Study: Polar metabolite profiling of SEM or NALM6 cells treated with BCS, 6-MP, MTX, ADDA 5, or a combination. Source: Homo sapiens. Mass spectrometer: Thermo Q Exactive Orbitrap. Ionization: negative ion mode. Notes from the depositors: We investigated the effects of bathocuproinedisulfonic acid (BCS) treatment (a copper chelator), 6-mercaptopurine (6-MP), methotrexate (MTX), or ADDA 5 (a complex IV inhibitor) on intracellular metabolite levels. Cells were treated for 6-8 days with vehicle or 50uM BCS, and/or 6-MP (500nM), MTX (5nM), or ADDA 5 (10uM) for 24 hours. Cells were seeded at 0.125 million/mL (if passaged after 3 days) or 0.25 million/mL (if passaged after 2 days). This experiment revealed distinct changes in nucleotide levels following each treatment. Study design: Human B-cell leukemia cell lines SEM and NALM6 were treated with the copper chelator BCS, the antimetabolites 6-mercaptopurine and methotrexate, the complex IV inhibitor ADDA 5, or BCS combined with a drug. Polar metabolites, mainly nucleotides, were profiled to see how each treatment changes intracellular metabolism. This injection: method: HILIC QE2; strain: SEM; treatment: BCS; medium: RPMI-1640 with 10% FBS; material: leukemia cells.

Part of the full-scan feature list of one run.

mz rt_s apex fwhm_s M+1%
692.785 1122 3.2e5 20 -
931.194 1122 3.1e5 12 -
103.414 1122 2.9e5 10 -
696.773 1122 2.7e5 29 -
99.006 1122 2.4e5 26 -
654.791 1122 2.4e5 20 -
246.942 1122 2.3e5 14 -
481.887 1122 2.3e5 21 -
91.638 1122 2.1e5 19 -
100.219 1122 1.9e5 26 -
564.792 1122 1.9e5 13 -
269.928 1123 9.9e5 30 -
633.296 1123 7.3e5 20 73
614.803 1123 5.7e5 25 -
268.939 1123 3.0e5 28 -
229.022 1123 2.8e5 16 -
335.398 1123 1.9e5 8 -
579.811 1123 3.0e6 20 9
771.747 1123 2.9e6 22 12
864.722 1123 1.3e6 23 -
162.954 1123 8.7e5 16 -
802.740 1123 8.5e5 19 -
190.956 1123 8.3e5 35 -
860.050 1123 5.7e5 25 -
792.245 1123 4.9e5 19 82
873.383 1123 3.9e5 17 -
228.917 1123 3.4e5 6 -
878.212 1123 3.3e5 14 70
211.954 1123 3.1e5 30 -
122.973 1123 3.0e5 14 -
825.063 1123 2.8e5 6 -
394.852 1123 2.6e5 26 -
383.889 1123 2.6e5 22 -
243.979 1123 2.4e5 25 -
165.974 1123 2.2e5 23 -
154.016 1123 1.7e5 7 -
652.791 1124 2.8e6 23 -
613.301 1124 7.5e5 19 14
522.863 1124 5.2e5 23 -
204.971 1124 3.0e6 33 -
